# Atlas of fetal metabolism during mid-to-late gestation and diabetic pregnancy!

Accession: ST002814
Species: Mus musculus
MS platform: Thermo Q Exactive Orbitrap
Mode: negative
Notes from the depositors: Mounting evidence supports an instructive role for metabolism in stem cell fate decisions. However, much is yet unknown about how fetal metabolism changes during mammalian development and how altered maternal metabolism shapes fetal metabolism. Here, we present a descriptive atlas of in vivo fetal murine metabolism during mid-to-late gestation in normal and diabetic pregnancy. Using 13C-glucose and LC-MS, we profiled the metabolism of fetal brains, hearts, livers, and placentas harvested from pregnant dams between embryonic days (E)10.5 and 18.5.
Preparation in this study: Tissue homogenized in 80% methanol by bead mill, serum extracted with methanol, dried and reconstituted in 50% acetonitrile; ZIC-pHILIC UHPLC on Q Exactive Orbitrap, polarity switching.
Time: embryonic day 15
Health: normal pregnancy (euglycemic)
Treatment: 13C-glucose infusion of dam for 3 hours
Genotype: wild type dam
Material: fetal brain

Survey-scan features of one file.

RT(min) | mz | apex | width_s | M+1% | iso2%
0.66 | 100.9840 | 3.4e5 | 34 | - | -
1.40 | 885.5454 | 1.3e6 | 12 | 54 | 21
1.40 | 834.5254 | 1.2e6 | 12 | 59 | 28
1.40 | 883.5301 | 1.0e6 | 12 | 61 | -
1.40 | 747.5142 | 7.2e5 | 15 | 69 | -
1.40 | 810.5263 | 4.7e5 | 12 | 38 | 20
1.40 | 857.5149 | 4.2e5 | 15 | 59 | -
1.40 | 882.5250 | 3.2e5 | 12 | - | -
1.40 | 806.4939 | 2.6e5 | 15 | 58 | -
1.44 | 485.2800 | 5.8e7 | 20 | 32 | 5
1.44 | 547.2802 | 1.8e7 | 20 | 34 | 7
1.44 | 762.5056 | 6.9e5 | 23 | 44 | -
1.44 | 653.2983 | 6.6e5 | 20 | 33 | 10
1.44 | 746.5100 | 5.3e5 | 24 | - | -
1.44 | 772.5248 | 3.3e5 | 20 | 57 | -
1.44 | 722.5104 | 2.9e5 | 23 | 55 | -
1.44 | 788.5171 | 2.8e5 | 29 | 57 | -
1.49 | 325.1827 | 4.2e6 | 23 | 18 | 4
1.49 | 818.5519 | 2.5e6 | 38 | 46 | -
1.49 | 842.5515 | 1.8e6 | 35 | 53 | -
1.49 | 339.1981 | 1.4e6 | 23 | 22 | 6
1.49 | 697.2881 | 9.8e5 | 20 | 40 | 11
1.49 | 868.5668 | 9.0e5 | 29 | 50 | -
1.49 | 866.5513 | 7.8e5 | 29 | 60 | -
1.49 | 816.5360 | 4.5e5 | 32 | 46 | -
1.49 | 283.2080 | 3.3e5 | 23 | 21 | -
1.49 | 894.5810 | 2.6e5 | 32 | 58 | -
1.49 | 227.2353 | 2.5e5 | 26 | - | -
1.49 | 814.5199 | 2.4e5 | 32 | 41 | -
1.49 | 485.1562 | 2.4e5 | 17 | - | -
1.54 | 255.2317 | 7.4e7 | 20 | 17 | 2
1.54 | 283.2629 | 5.7e7 | 26 | 19 | 2
1.54 | 792.5363 | 5.7e6 | 38 | 47 | 19
1.54 | 311.1673 | 4.2e6 | 20 | 17 | 4
1.54 | 820.5673 | 3.6e6 | 41 | 46 | 16
1.54 | 281.2476 | 2.8e6 | 20 | 23 | 12
1.54 | 327.2313 | 1.8e6 | 20 | 23 | -
1.54 | 303.2316 | 1.3e6 | 20 | 20 | -
1.54 | 447.1322 | 1.3e6 | 17 | 22 | -
1.54 | 790.5202 | 1.3e6 | 29 | 54 | -
